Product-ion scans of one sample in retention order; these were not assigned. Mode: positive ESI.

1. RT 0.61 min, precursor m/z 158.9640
| m/z | rel. int. |
|---|---|
| 76.9642 | 13 |
| 90.9765 | 22 |
| 99.9799 | 110 |
| 115.1228 | 16 |
| 117.9904 | 999 |
| 118.0344 | 15 |
| 128.9504 | 13 |
| 136.0010 | 652 |
| 141.0064 | 50 |
| 146.9612 | 11 |
| 154.0116 | 46 |

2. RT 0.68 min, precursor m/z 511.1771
| m/z | rel. int. |
|---|---|
| 83.0493 | 176 |
| 85.0285 | 225 |
| 97.0284 | 278 |
| 131.0338 | 242 |
| 131.0856 | 267 |
| 165.0138 | 190 |
| 165.0912 | 212 |
| 199.0604 | 239 |
| 215.0668 | 266 |
| 217.0715 | 193 |
| 233.0772 | 210 |
| 287.1133 | 374 |
| 493.1665 | 695 |
| 511.1710 | 999 |

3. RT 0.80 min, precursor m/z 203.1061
| m/z | rel. int. |
|---|---|
| 82.0139 | 217 |
| 84.9597 | 35 |
| 100.0243 | 999 |
| 111.0443 | 41 |
| 118.0353 | 270 |
| 128.0699 | 32 |
| 143.9956 | 30 |
| 161.0945 | 33 |
| 162.0073 | 69 |
| 163.8770 | 30 |
| 179.9510 | 38 |
| 179.9811 | 963 |
| 197.9914 | 825 |
| 203.1030 | 65 |

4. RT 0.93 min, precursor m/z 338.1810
| m/z | rel. int. |
|---|---|
| 85.0286 | 152 |
| 87.0443 | 103 |
| 88.0757 | 278 |
| 98.0601 | 150 |
| 118.0862 | 95 |
| 130.0864 | 100 |
| 132.1022 | 194 |
| 142.0862 | 122 |
| 144.1020 | 105 |
| 160.0968 | 999 |
| 174.1123 | 381 |
| 192.1239 | 152 |
| 306.1537 | 259 |
| 338.1855 | 567 |

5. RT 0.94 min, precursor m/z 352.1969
| m/z | rel. int. |
|---|---|
| 85.0285 | 82 |
| 88.0759 | 154 |
| 97.0286 | 46 |
| 98.0603 | 61 |
| 99.0439 | 76 |
| 115.0390 | 103 |
| 124.0762 | 64 |
| 132.1019 | 87 |
| 174.1125 | 545 |
| 178.1082 | 47 |
| 188.1287 | 64 |
| 192.1240 | 54 |
| 334.1864 | 46 |
| 352.1989 | 999 |

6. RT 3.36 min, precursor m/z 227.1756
| m/z | rel. int. |
|---|---|
| 83.0856 | 35 |
| 84.0808 | 45 |
| 85.0841 | 20 |
| 100.1120 | 999 |
| 117.1385 | 15 |
| 121.1009 | 14 |
| 135.0801 | 12 |
| 139.0862 | 20 |
| 145.1007 | 13 |
| 182.1170 | 12 |
| 191.1066 | 22 |
| 209.1169 | 17 |
| 209.1647 | 289 |
| 227.1773 | 552 |

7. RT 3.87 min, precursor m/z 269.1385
| m/z | rel. int. |
|---|---|
| 83.0493 | 420 |
| 95.0491 | 397 |
| 97.0649 | 999 |
| 107.0491 | 555 |
| 109.0649 | 386 |
| 123.0805 | 606 |
| 125.0598 | 886 |
| 165.0913 | 502 |
| 187.1119 | 353 |
| 205.1225 | 374 |
| 233.1173 | 634 |
| 251.1269 | 945 |
| 252.1223 | 388 |
| 269.1353 | 872 |

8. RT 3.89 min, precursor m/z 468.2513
| m/z | rel. int. |
|---|---|
| 93.0684 | 11 |
| 110.0945 | 21 |
| 112.1099 | 44 |
| 119.0837 | 11 |
| 138.1253 | 29 |
| 150.1257 | 24 |
| 164.1410 | 48 |
| 190.1570 | 22 |
| 192.1725 | 10 |
| 208.1675 | 10 |
| 326.2841 | 135 |
| 370.2744 | 999 |
| 388.2857 | 30 |
| 468.2533 | 754 |

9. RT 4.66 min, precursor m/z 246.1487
| m/z | rel. int. |
|---|---|
| 155.1067 | 8 |
| 174.1042 | 15 |
| 186.0920 | 6 |
| 193.1217 | 17 |
| 211.1325 | 18 |
| 219.1327 | 15 |
| 228.1023 | 12 |
| 228.1384 | 184 |
| 228.1600 | 8 |
| 229.1424 | 6 |
| 237.1436 | 451 |
| 246.1489 | 999 |

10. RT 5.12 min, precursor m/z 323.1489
| m/z | rel. int. |
|---|---|
| 109.0647 | 319 |
| 121.0648 | 262 |
| 159.1170 | 271 |
| 161.0959 | 279 |
| 203.1071 | 261 |
| 217.1220 | 283 |
| 259.1314 | 387 |
| 277.1437 | 302 |
| 287.1309 | 373 |
| 287.1642 | 340 |
| 291.1345 | 392 |
| 305.1399 | 565 |
| 305.1761 | 286 |
| 323.1512 | 999 |

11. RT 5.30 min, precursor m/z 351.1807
| m/z | rel. int. |
|---|---|
| 93.0699 | 304 |
| 95.0491 | 296 |
| 107.0854 | 353 |
| 109.0651 | 378 |
| 150.0776 | 619 |
| 157.1012 | 315 |
| 269.1534 | 361 |
| 273.1475 | 331 |
| 287.1647 | 397 |
| 305.1395 | 325 |
| 315.1583 | 683 |
| 333.1332 | 425 |
| 333.1698 | 647 |
| 351.1830 | 999 |

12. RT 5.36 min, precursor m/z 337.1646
| m/z | rel. int. |
|---|---|
| 157.1014 | 267 |
| 164.0701 | 305 |
| 171.1170 | 256 |
| 173.0960 | 252 |
| 213.1276 | 267 |
| 217.1214 | 280 |
| 255.1378 | 270 |
| 259.1338 | 302 |
| 273.1484 | 417 |
| 291.1594 | 301 |
| 301.1429 | 444 |
| 319.1552 | 611 |
| 320.1505 | 251 |
| 337.1669 | 999 |

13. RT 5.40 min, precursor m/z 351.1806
| m/z | rel. int. |
|---|---|
| 107.0856 | 457 |
| 109.0647 | 470 |
| 145.1010 | 461 |
| 173.0961 | 525 |
| 187.1120 | 438 |
| 269.1537 | 476 |
| 287.1641 | 617 |
| 305.1379 | 499 |
| 315.1219 | 493 |
| 315.1586 | 786 |
| 333.1335 | 750 |
| 333.1701 | 999 |
| 334.1679 | 441 |
| 351.1828 | 918 |

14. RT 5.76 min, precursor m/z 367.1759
| m/z | rel. int. |
|---|---|
| 95.0490 | 366 |
| 107.0857 | 355 |
| 109.0648 | 383 |
| 123.0805 | 326 |
| 135.0805 | 331 |
| 229.1227 | 361 |
| 243.1369 | 385 |
| 285.1491 | 355 |
| 303.1588 | 491 |
| 331.1539 | 515 |
| 332.1554 | 480 |
| 349.1634 | 617 |
| 350.1664 | 608 |
| 367.1708 | 999 |

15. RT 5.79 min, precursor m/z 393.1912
| m/z | rel. int. |
|---|---|
| 109.0646 | 243 |
| 131.0853 | 236 |
| 133.1010 | 256 |
| 135.0804 | 263 |
| 157.1012 | 253 |
| 171.1168 | 244 |
| 255.1375 | 235 |
| 329.1744 | 321 |
| 357.1323 | 224 |
| 357.1702 | 342 |
| 375.1373 | 353 |
| 375.1834 | 439 |
| 376.1790 | 257 |
| 393.1946 | 999 |

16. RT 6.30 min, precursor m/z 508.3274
| m/z | rel. int. |
|---|---|
| 95.0492 | 72 |
| 95.0857 | 79 |
| 96.0809 | 40 |
| 97.0650 | 70 |
| 109.0651 | 41 |
| 110.0965 | 364 |
| 145.1012 | 41 |
| 173.0966 | 62 |
| 434.3290 | 78 |
| 472.3070 | 110 |
| 473.1798 | 74 |
| 473.2242 | 76 |
| 490.3157 | 397 |
| 508.3315 | 999 |

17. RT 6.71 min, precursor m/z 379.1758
| m/z | rel. int. |
|---|---|
| 107.0855 | 349 |
| 109.0649 | 294 |
| 119.0856 | 264 |
| 157.1011 | 391 |
| 159.1165 | 271 |
| 215.1061 | 276 |
| 269.1530 | 286 |
| 301.1428 | 331 |
| 315.1589 | 368 |
| 343.1533 | 331 |
| 343.1909 | 279 |
| 361.1626 | 512 |
| 361.2052 | 311 |
| 379.1716 | 999 |

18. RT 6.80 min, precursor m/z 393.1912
| m/z | rel. int. |
|---|---|
| 79.0544 | 299 |
| 91.0544 | 296 |
| 93.0700 | 294 |
| 95.0853 | 290 |
| 105.0699 | 274 |
| 107.0858 | 372 |
| 119.0857 | 298 |
| 131.0858 | 370 |
| 133.1012 | 294 |
| 269.1538 | 270 |
| 329.1753 | 262 |
| 357.1699 | 291 |
| 375.1801 | 450 |
| 393.1877 | 999 |

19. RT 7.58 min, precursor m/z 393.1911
| m/z | rel. int. |
|---|---|
| 93.0700 | 756 |
| 107.0855 | 814 |
| 109.0648 | 770 |
| 121.1012 | 651 |
| 131.0856 | 732 |
| 133.1012 | 763 |
| 145.1009 | 731 |
| 157.1011 | 716 |
| 159.1167 | 672 |
| 171.1172 | 696 |
| 173.0960 | 788 |
| 315.1584 | 737 |
| 361.1642 | 756 |
| 375.1762 | 999 |

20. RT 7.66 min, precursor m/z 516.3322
| m/z | rel. int. |
|---|---|
| 93.0700 | 87 |
| 95.0857 | 73 |
| 107.0853 | 96 |
| 109.0647 | 71 |
| 111.0804 | 75 |
| 121.0649 | 92 |
| 121.1010 | 78 |
| 133.1008 | 79 |
| 147.0803 | 76 |
| 248.1659 | 81 |
| 447.3487 | 70 |
| 498.2531 | 70 |
| 498.3210 | 300 |
| 516.3353 | 999 |

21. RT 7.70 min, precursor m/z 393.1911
| m/z | rel. int. |
|---|---|
| 95.0857 | 742 |
| 107.0854 | 804 |
| 109.1012 | 679 |
| 119.0856 | 614 |
| 121.1013 | 654 |
| 133.1012 | 645 |
| 145.1012 | 669 |
| 161.0962 | 655 |
| 171.1164 | 610 |
| 173.0961 | 666 |
| 269.1533 | 629 |
| 297.1494 | 594 |
| 357.1687 | 680 |
| 375.1755 | 999 |

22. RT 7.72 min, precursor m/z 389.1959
| m/z | rel. int. |
|---|---|
| 81.0700 | 235 |
| 93.0699 | 399 |
| 105.0699 | 202 |
| 107.0856 | 188 |
| 119.0855 | 306 |
| 133.1011 | 212 |
| 145.1011 | 246 |
| 169.1010 | 199 |
| 183.1163 | 242 |
| 255.1142 | 371 |
| 283.1069 | 189 |
| 287.1378 | 427 |
| 371.1866 | 303 |
| 389.1989 | 999 |

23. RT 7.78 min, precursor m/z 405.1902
| m/z | rel. int. |
|---|---|
| 95.0853 | 999 |
| 105.0697 | 684 |
| 107.0855 | 766 |
| 109.0650 | 705 |
| 119.0854 | 842 |
| 145.1009 | 878 |
| 159.0805 | 682 |
| 159.1171 | 747 |
| 175.1121 | 769 |
| 187.1115 | 834 |
| 309.1849 | 760 |
| 369.2051 | 796 |
| 387.1792 | 926 |
| 387.2185 | 719 |

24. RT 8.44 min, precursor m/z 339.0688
| m/z | rel. int. |
|---|---|
| 84.9598 | 936 |
| 102.9703 | 158 |
| 107.0853 | 29 |
| 119.0856 | 34 |
| 120.9808 | 47 |
| 159.1175 | 35 |
| 270.0467 | 58 |
| 288.0572 | 355 |
| 298.0414 | 233 |
| 306.0678 | 122 |
| 307.1537 | 32 |
| 316.0525 | 999 |
| 334.0629 | 166 |
| 339.0694 | 33 |

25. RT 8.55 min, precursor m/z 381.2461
| m/z | rel. int. |
|---|---|
| 81.0700 | 181 |
| 93.0698 | 192 |
| 95.0855 | 173 |
| 105.0698 | 129 |
| 107.0856 | 143 |
| 119.0857 | 149 |
| 121.0648 | 92 |
| 121.1013 | 137 |
| 123.0803 | 112 |
| 133.1009 | 115 |
| 147.0805 | 92 |
| 171.1167 | 100 |
| 177.1270 | 131 |
| 381.2470 | 999 |

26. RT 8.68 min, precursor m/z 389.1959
| m/z | rel. int. |
|---|---|
| 81.0701 | 84 |
| 93.0696 | 101 |
| 95.0855 | 79 |
| 101.0419 | 117 |
| 107.0854 | 116 |
| 119.0853 | 81 |
| 121.1011 | 80 |
| 145.1013 | 82 |
| 157.1011 | 80 |
| 188.9503 | 111 |
| 283.1687 | 83 |
| 357.1693 | 78 |
| 371.1840 | 102 |
| 389.1934 | 999 |

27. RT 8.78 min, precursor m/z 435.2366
| m/z | rel. int. |
|---|---|
| 81.0701 | 999 |
| 83.0495 | 810 |
| 95.0853 | 722 |
| 101.0420 | 492 |
| 105.0701 | 745 |
| 107.0855 | 949 |
| 109.0647 | 822 |
| 109.1010 | 927 |
| 119.0854 | 497 |
| 121.1013 | 881 |
| 133.1014 | 794 |
| 145.1017 | 704 |
| 157.1016 | 882 |
| 177.0912 | 485 |

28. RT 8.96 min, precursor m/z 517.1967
| m/z | rel. int. |
|---|---|
| 93.0702 | 90 |
| 95.0856 | 120 |
| 107.0854 | 92 |
| 109.1012 | 104 |
| 121.1010 | 98 |
| 123.0804 | 97 |
| 133.1010 | 111 |
| 135.1171 | 85 |
| 145.1014 | 95 |
| 149.0955 | 119 |
| 157.1015 | 105 |
| 161.0966 | 89 |
| 185.0954 | 90 |
| 517.1985 | 999 |

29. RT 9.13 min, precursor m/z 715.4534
| m/z | rel. int. |
|---|---|
| 77.0980 | 42 |
| 90.1282 | 48 |
| 151.0616 | 67 |
| 196.1691 | 49 |
| 300.1712 | 51 |
| 516.2046 | 53 |
| 549.1111 | 47 |
| 579.6564 | 48 |
| 679.4201 | 65 |
| 697.4403 | 162 |
| 715.4572 | 999 |

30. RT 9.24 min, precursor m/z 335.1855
| m/z | rel. int. |
|---|---|
| 145.1012 | 344 |
| 157.1009 | 305 |
| 159.1169 | 417 |
| 213.1276 | 378 |
| 245.1536 | 964 |
| 267.1743 | 387 |
| 275.1647 | 307 |
| 285.1849 | 812 |
| 299.2006 | 327 |
| 303.1588 | 328 |
| 303.1955 | 999 |
| 317.1748 | 311 |
| 317.2114 | 342 |
| 335.1806 | 843 |

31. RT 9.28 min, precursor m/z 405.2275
| m/z | rel. int. |
|---|---|
| 81.0701 | 353 |
| 93.0700 | 310 |
| 95.0856 | 306 |
| 105.0698 | 315 |
| 109.1010 | 253 |
| 119.0857 | 275 |
| 121.1009 | 369 |
| 133.1014 | 350 |
| 145.1014 | 275 |
| 167.1069 | 525 |
| 171.1173 | 276 |
| 295.1692 | 270 |
| 387.2169 | 328 |
| 405.2304 | 999 |

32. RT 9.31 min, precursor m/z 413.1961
| m/z | rel. int. |
|---|---|
| 81.0701 | 894 |
| 95.0856 | 811 |
| 109.0649 | 765 |
| 119.0857 | 690 |
| 121.0648 | 791 |
| 121.1010 | 723 |
| 133.1013 | 731 |
| 137.0599 | 999 |
| 145.1014 | 780 |
| 157.1013 | 819 |
| 159.0806 | 766 |
| 159.1170 | 668 |
| 187.1123 | 722 |
| 395.1840 | 842 |

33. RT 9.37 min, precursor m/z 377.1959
| m/z | rel. int. |
|---|---|
| 81.0699 | 379 |
| 95.0854 | 334 |
| 107.0855 | 391 |
| 109.0645 | 352 |
| 109.1010 | 382 |
| 119.0854 | 364 |
| 121.1013 | 400 |
| 133.1011 | 382 |
| 159.1166 | 402 |
| 253.1596 | 368 |
| 271.1698 | 479 |
| 345.1721 | 480 |
| 345.2072 | 641 |
| 377.1929 | 999 |

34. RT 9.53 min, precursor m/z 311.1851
| m/z | rel. int. |
|---|---|
| 95.0856 | 271 |
| 107.0855 | 267 |
| 109.0647 | 312 |
| 131.0854 | 336 |
| 149.0961 | 687 |
| 177.0911 | 632 |
| 181.0860 | 293 |
| 193.1226 | 544 |
| 219.1379 | 999 |
| 233.1538 | 343 |
| 251.1641 | 313 |
| 261.1487 | 382 |
| 279.1596 | 818 |
| 311.1890 | 757 |

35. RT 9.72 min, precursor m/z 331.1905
| m/z | rel. int. |
|---|---|
| 81.0701 | 363 |
| 84.0809 | 347 |
| 95.0855 | 282 |
| 98.0966 | 236 |
| 107.0856 | 239 |
| 145.1014 | 248 |
| 183.1167 | 235 |
| 197.1326 | 239 |
| 253.1586 | 362 |
| 271.1691 | 440 |
| 285.1848 | 254 |
| 299.1642 | 462 |
| 313.1794 | 427 |
| 331.1894 | 999 |

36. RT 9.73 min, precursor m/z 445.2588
| m/z | rel. int. |
|---|---|
| 81.0700 | 642 |
| 93.0701 | 598 |
| 95.0855 | 567 |
| 105.0700 | 426 |
| 107.0856 | 659 |
| 109.1008 | 526 |
| 119.0855 | 556 |
| 121.1012 | 566 |
| 131.0858 | 433 |
| 133.1012 | 574 |
| 145.1013 | 507 |
| 157.1015 | 436 |
| 159.1174 | 461 |
| 445.2617 | 999 |

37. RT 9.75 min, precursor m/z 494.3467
| m/z | rel. int. |
|---|---|
| 81.0699 | 30 |
| 86.0965 | 116 |
| 93.0700 | 37 |
| 95.0856 | 36 |
| 105.0702 | 32 |
| 107.0854 | 35 |
| 109.1011 | 24 |
| 119.0855 | 38 |
| 121.1013 | 33 |
| 124.9997 | 54 |
| 145.1010 | 23 |
| 184.0733 | 999 |
| 236.1496 | 72 |
| 494.3477 | 534 |

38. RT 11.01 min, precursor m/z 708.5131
| m/z | rel. int. |
|---|---|
| 125.0958 | 12 |
| 131.1219 | 11 |
| 135.1169 | 12 |
| 148.0131 | 12 |
| 210.1857 | 47 |
| 327.0781 | 120 |
| 383.1411 | 271 |
| 439.2034 | 485 |
| 495.2662 | 999 |
| 551.3279 | 469 |
| 596.1942 | 13 |
| 607.2968 | 24 |
| 607.3915 | 452 |
| 663.4542 | 377 |

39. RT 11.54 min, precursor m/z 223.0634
| m/z | rel. int. |
|---|---|
| 95.9575 | 71 |
| 96.0549 | 71 |
| 112.9667 | 312 |
| 140.9614 | 170 |
| 150.1256 | 86 |
| 156.9689 | 97 |
| 158.9721 | 453 |
| 164.0814 | 999 |
| 164.1188 | 119 |
| 178.9853 | 81 |

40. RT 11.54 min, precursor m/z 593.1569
| m/z | rel. int. |
|---|---|
| 309.3257 | 278 |
| 310.3099 | 999 |
| 327.3365 | 199 |

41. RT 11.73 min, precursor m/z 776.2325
| m/z | rel. int. |
|---|---|
| 91.0574 | 702 |
| 149.0446 | 114 |
| 167.0554 | 256 |
| 223.0637 | 257 |
| 225.0430 | 259 |
| 268.9780 | 128 |
| 281.0504 | 111 |
| 285.0092 | 637 |
| 299.0611 | 887 |
| 303.0198 | 93 |
| 355.0699 | 999 |
| 359.0285 | 652 |
| 371.1014 | 254 |
| 429.0886 | 214 |

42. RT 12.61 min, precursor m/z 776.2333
| m/z | rel. int. |
|---|---|
| 91.0574 | 897 |
| 149.0451 | 151 |
| 167.0555 | 361 |
| 223.0638 | 305 |
| 225.0431 | 363 |
| 268.9782 | 161 |
| 281.0505 | 111 |
| 285.0096 | 731 |
| 299.0614 | 972 |
| 355.0703 | 999 |
| 359.0288 | 635 |
| 371.1012 | 294 |
| 373.0813 | 130 |
| 429.0887 | 226 |

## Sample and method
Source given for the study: environmental samples
Acquired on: Q Exactive
Study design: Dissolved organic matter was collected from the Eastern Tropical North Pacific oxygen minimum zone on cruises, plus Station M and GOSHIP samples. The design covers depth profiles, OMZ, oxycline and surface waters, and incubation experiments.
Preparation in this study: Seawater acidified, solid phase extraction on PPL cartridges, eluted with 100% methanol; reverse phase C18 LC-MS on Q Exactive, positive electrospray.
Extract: solid phase extraction (PPL), methanol
Material: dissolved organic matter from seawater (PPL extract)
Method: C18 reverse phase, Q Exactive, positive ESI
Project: Lab ETNP 2017 and 2018
